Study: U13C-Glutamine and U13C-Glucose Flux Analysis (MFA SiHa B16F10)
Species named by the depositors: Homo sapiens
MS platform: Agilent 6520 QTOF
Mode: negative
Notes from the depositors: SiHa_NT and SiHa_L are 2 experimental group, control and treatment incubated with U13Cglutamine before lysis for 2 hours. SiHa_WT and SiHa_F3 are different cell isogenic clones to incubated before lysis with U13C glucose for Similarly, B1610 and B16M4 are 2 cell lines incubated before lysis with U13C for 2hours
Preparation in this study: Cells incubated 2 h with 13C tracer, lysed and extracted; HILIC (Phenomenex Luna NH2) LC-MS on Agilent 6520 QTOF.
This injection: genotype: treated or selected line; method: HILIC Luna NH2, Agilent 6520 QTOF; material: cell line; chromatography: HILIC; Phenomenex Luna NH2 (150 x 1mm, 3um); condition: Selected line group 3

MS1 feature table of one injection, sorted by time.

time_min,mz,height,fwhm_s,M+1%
26.73,593.783,1.2e3,18,-
26.73,508.811,1.1e3,49,-
26.75,392.851,1.3e3,25,-
26.75,193.057,1.3e3,41,-
26.75,521.842,1.2e3,10,-
26.75,307.083,1.0e3,11,-
26.77,491.802,1.9e3,178,-
26.77,373.868,1.3e3,48,-
26.78,432.833,2.5e3,66,-
26.78,195.033,1.4e3,24,-
26.80,516.806,1.5e3,7,-
26.80,452.821,1.3e3,20,-
26.82,275.881,2.5e3,242,-
26.82,492.800,1.9e3,177,-
26.82,196.996,1.5e3,20,-
26.82,330.849,1.4e3,23,-
26.83,418.241,1.1e3,10,-
26.85,345.015,1.9e3,22,-
26.85,334.145,1.1e3,38,-
26.88,168.964,1.6e3,36,-
26.88,374.859,1.5e3,8,-
26.88,473.286,1.2e3,13,-
26.90,138.936,2.6e3,40,-
26.90,208.072,2.0e3,42,-
26.90,175.957,1.3e3,69,-
26.90,304.171,1.1e3,18,-
26.92,235.924,1.1e3,39,-
26.93,312.986,3.3e3,96,-
26.93,177.042,1.4e3,10,-
26.93,208.937,1.3e3,5,-
26.93,157.123,1.2e3,52,-
26.93,374.853,1.2e3,14,-
26.93,235.112,1.1e3,11,-
26.95,116.929,1.5e3,94,-
26.95,418.250,1.0e3,6,-
26.97,459.304,1.8e3,10,-
26.97,314.881,1.6e3,14,-
26.97,268.155,1.5e3,31,-
26.97,715.381,1.3e3,37,-
26.97,659.360,1.1e3,37,-
26.98,138.936,2.3e3,65,-
26.98,669.369,1.0e3,8,-
27.00,253.021,2.9e3,110,-
27.00,519.325,1.4e3,28,-
27.02,448.265,1.4e3,16,-
27.02,390.966,1.4e3,60,-
27.02,446.267,1.1e3,22,-
27.02,657.352,1.0e3,32,-
27.03,645.357,1.2e3,38,-
27.03,417.267,1.2e3,37,-
27.03,669.373,1.2e3,4,-
27.03,635.358,1.1e3,25,-
27.05,285.049,2.4e3,42,-
27.05,293.178,2.2e3,34,-
27.05,643.358,1.8e3,18,-
27.05,617.353,1.4e3,17,-
27.05,673.367,1.1e3,17,-
27.05,406.249,1.1e3,17,-
27.07,463.276,1.4e3,13,-
27.07,157.125,1.4e3,18,-
27.07,608.356,1.1e3,13,-
27.08,304.169,1.3e3,10,-
27.08,494.295,1.2e3,18,-
27.08,171.139,1.2e3,28,-
27.08,783.424,1.1e3,28,57
27.10,330.996,2.1e3,53,-
27.10,476.303,1.4e3,36,-
27.10,592.332,1.1e3,34,-
27.12,591.333,1.2e3,41,-
27.13,607.382,2.7e3,38,-
27.13,473.289,2.0e3,97,-
27.13,192.070,1.9e3,165,-
27.13,699.387,1.9e3,41,-
27.13,413.830,1.5e3,13,-
27.13,418.248,1.5e3,18,-
27.13,609.353,1.3e3,45,-
27.13,217.102,1.1e3,55,-
27.13,717.384,1.0e3,22,-
27.15,174.059,3.2e3,191,-
27.15,416.269,3.2e3,66,-
27.15,273.103,3.0e3,21,-
27.15,617.349,1.5e3,9,54
27.15,361.191,1.5e3,37,-
27.15,700.385,1.4e3,22,-
27.15,491.299,1.4e3,51,-
27.15,685.375,1.1e3,25,-
27.15,533.313,1.0e3,23,-
27.17,236.176,2.9e3,17,-
27.17,459.308,2.4e3,46,-
27.17,427.002,2.1e3,17,-
27.17,408.990,1.8e3,20,41
27.17,735.372,1.2e3,14,-
27.18,461.291,2.6e3,61,-
27.18,199.172,1.9e3,21,-
27.18,196.995,1.8e3,53,-
27.18,345.012,1.6e3,11,-
27.18,463.282,1.5e3,25,-
27.18,500.658,1.5e3,21,-
27.18,701.382,1.4e3,36,-
27.18,327.027,1.2e3,12,-
27.18,462.278,1.1e3,17,-
27.18,313.237,1.1e3,20,-
27.20,447.275,2.9e3,62,-
27.20,349.024,2.8e3,21,26
27.20,501.665,1.9e3,19,-
27.20,315.254,1.7e3,24,-
27.20,368.980,1.1e3,5,-
27.20,623.359,1.1e3,14,-
27.20,347.209,1.0e3,22,-
27.22,349.075,2.5e3,20,-
27.22,494.968,1.5e3,20,-
27.22,406.244,1.5e3,15,-
27.22,444.971,1.4e3,25,-
27.22,235.112,1.3e3,23,-
27.22,380.974,1.2e3,37,-
27.22,737.375,1.0e3,30,-
27.23,449.289,2.9e3,65,-
27.23,434.289,1.6e3,38,-
27.23,269.211,1.1e3,10,-
27.25,475.301,2.4e3,64,-
27.25,325.031,2.3e3,21,-
27.25,390.251,1.7e3,53,-
27.25,489.290,1.4e3,33,-
27.25,211.212,1.1e3,15,-
27.27,291.060,2.4e3,16,-
27.27,291.101,1.3e3,13,-
27.27,469.290,1.1e3,11,-
27.27,450.286,1.0e3,43,-
27.27,474.288,1.0e3,60,-
27.27,625.361,1.0e3,37,-
27.28,514.674,2.8e3,23,51
27.28,287.094,2.0e3,10,-
27.28,435.277,1.5e3,45,-
27.28,195.028,1.5e3,12,-
27.28,330.846,1.0e3,6,-
27.30,544.967,1.1e3,22,-
27.32,432.264,2.2e3,88,-
27.32,643.365,1.9e3,50,-
27.32,304.170,1.6e3,60,-
27.32,254.907,1.5e3,26,-
27.32,193.058,1.5e3,53,-
27.32,581.362,1.5e3,43,-
27.32,347.212,1.3e3,34,-
27.32,176.924,1.2e3,9,-
27.33,430.972,1.3e3,41,-
27.33,735.367,1.1e3,32,-
27.33,617.358,1.1e3,6,-
27.33,239.061,1.0e3,17,-
27.35,279.164,1.6e3,19,-
27.35,295.160,1.5e3,17,-
27.35,195.031,1.4e3,11,-
27.35,515.174,1.4e3,7,-
27.35,445.283,1.1e3,15,-
27.35,323.189,1.1e3,14,-
27.37,247.046,1.3e3,20,-
27.38,346.122,2.3e3,13,-
27.38,241.217,1.1e3,18,-
27.40,517.092,1.9e3,20,-
27.40,176.928,1.5e3,32,-
27.40,673.370,1.2e3,17,-
27.40,493.313,1.1e3,55,-
27.42,418.250,1.2e3,45,-
27.43,275.107,1.8e3,82,-
27.43,297.153,1.7e3,24,-
27.43,256.237,1.3e3,16,-
27.45,354.855,1.9e3,10,-
27.45,347.107,1.3e3,17,-
27.45,281.249,1.3e3,18,-
27.48,413.824,1.1e3,7,-
27.50,448.269,1.6e3,38,-
27.50,489.290,1.2e3,22,49
27.50,311.114,1.2e3,13,-
27.50,617.360,1.0e3,9,-
27.50,349.085,1.0e3,8,-
27.53,261.127,1.5e3,38,-
27.55,520.113,1.4e3,29,-
27.55,347.097,1.3e3,15,-
27.55,202.053,1.1e3,16,-
27.58,134.973,1.2e3,95,-
27.58,345.013,1.2e3,14,-
27.60,519.110,3.4e3,27,-
27.60,312.984,2.2e3,7,-
27.60,404.233,1.5e3,72,-
27.60,463.275,1.3e3,10,-
27.60,517.100,1.2e3,6,-
27.60,361.115,1.0e3,6,-
27.63,334.146,1.1e3,42,-
27.63,446.272,1.0e3,8,-
27.65,284.268,1.8e3,23,-
27.65,361.188,1.7e3,47,-
27.65,272.100,1.2e3,29,-
27.67,521.107,1.9e3,28,-
27.67,260.919,1.0e3,26,-
27.68,459.302,1.4e3,36,-
27.68,413.825,1.2e3,16,-
27.68,409.166,1.1e3,7,-
27.68,581.358,1.0e3,21,-
27.70,457.292,1.1e3,18,-
27.72,603.068,1.7e3,31,-
27.72,552.819,1.4e3,17,-
